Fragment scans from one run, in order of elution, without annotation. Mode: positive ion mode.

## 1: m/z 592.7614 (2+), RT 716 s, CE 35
"peak_mz","RA %"
"310.226","30"
"323.218","23"
"548.871","100"
"550.673","27"

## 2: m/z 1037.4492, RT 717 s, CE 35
"peak_mz","RA %"
"939.378","100"

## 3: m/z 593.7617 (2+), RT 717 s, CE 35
"peak_mz","RA %"
"312.534","45"
"444.914","100"
"502.022","57"
"574.887","83"

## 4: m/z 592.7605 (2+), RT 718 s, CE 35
"peak_mz","RA %"
"310.699","100"

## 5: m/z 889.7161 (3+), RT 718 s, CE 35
"peak_mz","RA %"
"890.091","100"

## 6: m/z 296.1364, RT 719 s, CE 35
"peak_mz","RA %"
"130.041","21"
"148.100","100"
"149.039","17"
"169.021","41"
"237.081","40"
"239.085","12"
"250.067","9"
"251.052","27"
"255.143","10"

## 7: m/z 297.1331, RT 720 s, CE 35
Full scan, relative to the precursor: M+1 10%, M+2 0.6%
"peak_mz","RA %"
"105.091","22"
"105.962","4"
"131.131","3"
"135.020","8"
"136.134","3"
"142.895","2"
"145.193","7"
"148.995","100"
"149.978","50"
"236.980","18"
"261.089","3"
"279.278","14"

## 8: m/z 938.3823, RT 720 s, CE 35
"peak_mz","RA %"
"806.660","100"
"920.253","44"

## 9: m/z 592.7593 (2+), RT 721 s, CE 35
"peak_mz","RA %"
"443.876","95"
"462.132","67"
"546.199","100"

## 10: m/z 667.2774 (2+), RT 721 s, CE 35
"peak_mz","RA %"
"462.182","54"
"519.132","100"
"579.508","24"
"649.593","93"

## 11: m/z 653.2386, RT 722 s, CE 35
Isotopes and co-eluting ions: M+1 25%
"peak_mz","RA %"
"504.839","100"

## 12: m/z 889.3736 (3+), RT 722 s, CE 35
"peak_mz","RA %"
"758.097","100"
"871.204","34"

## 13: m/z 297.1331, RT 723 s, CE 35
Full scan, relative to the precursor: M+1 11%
"peak_mz","RA %"
"105.044","49"
"106.127","4"
"130.856","4"
"131.992","3"
"135.092","44"
"136.181","4"
"145.160","2"
"149.048","100"
"150.058","63"
"169.117","2"
"195.122","3"
"224.958","2"
"236.987","20"
"261.117","4"
"270.279","3"
"279.176","10"
"280.195","9"

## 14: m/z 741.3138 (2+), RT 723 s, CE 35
"peak_mz","RA %"
"573.358","50"
"1442.446","100"

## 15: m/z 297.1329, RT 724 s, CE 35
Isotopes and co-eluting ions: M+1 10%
"peak_mz","RA %"
"105.067","4"
"131.046","7"
"135.118","3"
"149.018","100"
"236.998","3"

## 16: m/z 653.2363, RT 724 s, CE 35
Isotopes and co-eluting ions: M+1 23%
"peak_mz","RA %"
"260.960","25"
"393.232","34"
"505.056","32"
"635.271","100"

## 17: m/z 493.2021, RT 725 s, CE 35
"peak_mz","RA %"
"146.962","2"
"149.080","100"
"150.063","2"
"185.159","4"
"261.082","2"
"265.199","4"
"345.154","4"
"361.212","50"
"379.143","50"
"475.231","7"

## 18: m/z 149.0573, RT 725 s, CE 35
"peak_mz","RA %"
"102.991","8"
"130.993","100"

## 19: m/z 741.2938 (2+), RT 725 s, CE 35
"peak_mz","RA %"
"396.966","58"
"543.171","31"
"772.376","40"
"969.907","100"
"1320.706","47"

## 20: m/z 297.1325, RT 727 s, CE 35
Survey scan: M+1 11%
"peak_mz","RA %"
"104.996","10"
"131.076","7"
"135.104","8"
"149.026","100"
"225.125","10"
"236.968","8"
"279.116","3"

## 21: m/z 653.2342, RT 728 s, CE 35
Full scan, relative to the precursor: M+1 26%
"peak_mz","RA %"
"206.847","3"
"210.933","3"
"252.996","9"
"259.287","3"
"288.856","44"
"289.976","7"
"307.031","4"
"311.085","2"
"324.935","100"
"342.674","3"
"451.168","7"
"473.051","15"
"486.709","51"
"491.281","3"
"504.159","6"
"505.057","8"
"519.069","6"
"555.056","6"
"616.546","2"
"634.469","4"
"635.198","12"

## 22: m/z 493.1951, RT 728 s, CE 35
"peak_mz","RA %"
"148.955","100"
"183.077","9"
"185.182","2"
"265.017","5"
"345.001","5"
"361.083","39"
"379.146","34"

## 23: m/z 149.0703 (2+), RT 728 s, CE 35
"peak_mz","RA %"
"103.019","11"
"130.990","100"

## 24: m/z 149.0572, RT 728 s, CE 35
"peak_mz","RA %"
"103.005","10"
"130.977","100"

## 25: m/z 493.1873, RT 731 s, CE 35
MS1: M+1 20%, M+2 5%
"peak_mz","RA %"
"148.923","100"
"150.081","3"
"183.096","10"
"185.164","2"
"265.167","6"
"345.042","4"
"361.102","57"
"379.103","45"

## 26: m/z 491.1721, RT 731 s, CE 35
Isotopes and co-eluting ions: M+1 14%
"peak_mz","RA %"
"149.003","100"

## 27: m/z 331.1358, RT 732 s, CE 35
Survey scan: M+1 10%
"peak_mz","RA %"
"101.986","4"
"106.146","3"
"130.952","4"
"149.022","100"
"193.113","3"
"240.283","3"
"252.973","3"
"254.855","4"
"275.241","2"

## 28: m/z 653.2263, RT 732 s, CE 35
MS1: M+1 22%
"peak_mz","RA %"
"207.108","2"
"247.080","4"
"253.129","5"
"258.925","7"
"265.065","3"
"271.180","8"
"283.154","2"
"287.837","4"
"288.897","51"
"306.965","17"
"310.671","3"
"323.777","4"
"325.039","100"
"403.091","3"
"457.300","3"
"468.703","4"
"473.088","12"
"486.364","16"
"486.999","28"
"491.032","5"
"505.270","12"
"535.254","2"
"555.269","5"
"635.434","10"

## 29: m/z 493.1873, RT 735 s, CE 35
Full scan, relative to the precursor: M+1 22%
"peak_mz","RA %"
"148.978","100"
"150.087","5"
"182.951","7"
"265.057","5"
"344.996","5"
"361.184","65"
"379.089","61"

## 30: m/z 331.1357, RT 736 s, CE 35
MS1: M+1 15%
"peak_mz","RA %"
"103.041","3"
"106.098","3"
"130.990","10"
"148.985","100"
"187.199","2"
"198.952","2"
"211.058","5"
"253.123","5"
"255.315","4"
"265.096","3"
"294.726","3"
"301.197","2"
"312.342","28"

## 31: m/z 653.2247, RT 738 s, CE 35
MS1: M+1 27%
"peak_mz","RA %"
"241.271","4"
"259.076","2"
"271.172","4"
"288.360","5"
"289.106","9"
"306.873","3"
"311.107","20"
"324.328","14"
"325.111","82"
"343.153","5"
"473.100","4"
"486.835","6"
"490.953","100"
"504.278","3"

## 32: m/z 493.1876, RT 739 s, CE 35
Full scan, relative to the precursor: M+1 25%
"peak_mz","RA %"
"149.046","100"
"183.026","9"
"184.950","2"
"265.124","3"
"361.159","45"
"379.203","39"

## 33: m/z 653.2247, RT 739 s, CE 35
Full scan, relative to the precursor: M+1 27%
"peak_mz","RA %"
"241.145","3"
"259.091","5"
"270.980","7"
"289.203","5"
"311.128","24"
"324.260","8"
"324.979","75"
"342.852","14"
"420.389","2"
"433.254","2"
"451.006","2"
"467.463","2"
"473.221","6"
"486.805","11"
"490.954","100"
"505.020","4"

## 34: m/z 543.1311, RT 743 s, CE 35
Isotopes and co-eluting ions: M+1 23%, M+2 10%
"peak_mz","RA %"
"363.188","3"
"381.223","100"

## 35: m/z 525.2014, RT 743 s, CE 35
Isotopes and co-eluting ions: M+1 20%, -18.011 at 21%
"peak_mz","RA %"
"363.212","4"
"443.731","100"

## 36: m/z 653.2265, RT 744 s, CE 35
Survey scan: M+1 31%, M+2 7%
"peak_mz","RA %"
"288.900","4"
"306.831","4"
"311.183","22"
"324.353","9"
"324.967","63"
"342.940","8"
"473.316","4"
"486.833","5"
"490.394","20"
"491.105","100"
"504.508","4"

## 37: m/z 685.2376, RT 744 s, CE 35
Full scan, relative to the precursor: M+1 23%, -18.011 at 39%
"peak_mz","RA %"
"613.939","100"
"667.663","47"

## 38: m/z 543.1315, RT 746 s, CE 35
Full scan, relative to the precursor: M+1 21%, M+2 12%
"peak_mz","RA %"
"381.212","100"

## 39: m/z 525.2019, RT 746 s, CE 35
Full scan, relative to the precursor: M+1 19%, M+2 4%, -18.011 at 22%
"peak_mz","RA %"
"271.182","8"
"363.061","100"
"434.913","10"
"441.750","6"
"444.438","24"
"445.310","9"

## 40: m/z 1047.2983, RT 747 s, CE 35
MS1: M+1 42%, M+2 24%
"peak_mz","RA %"
"563.670","100"
"771.832","97"

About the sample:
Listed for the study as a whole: Petroselinum crispum, blank sample
Instrument: LTQ-FT (Thermo Fisher Scientific)
Sample: organism: Petroselinum crispum; tissue: root; treatment: cultivation shelf grown, 15N labeled; cultivar: Paramount
Data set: LC-MS analysis of parsley
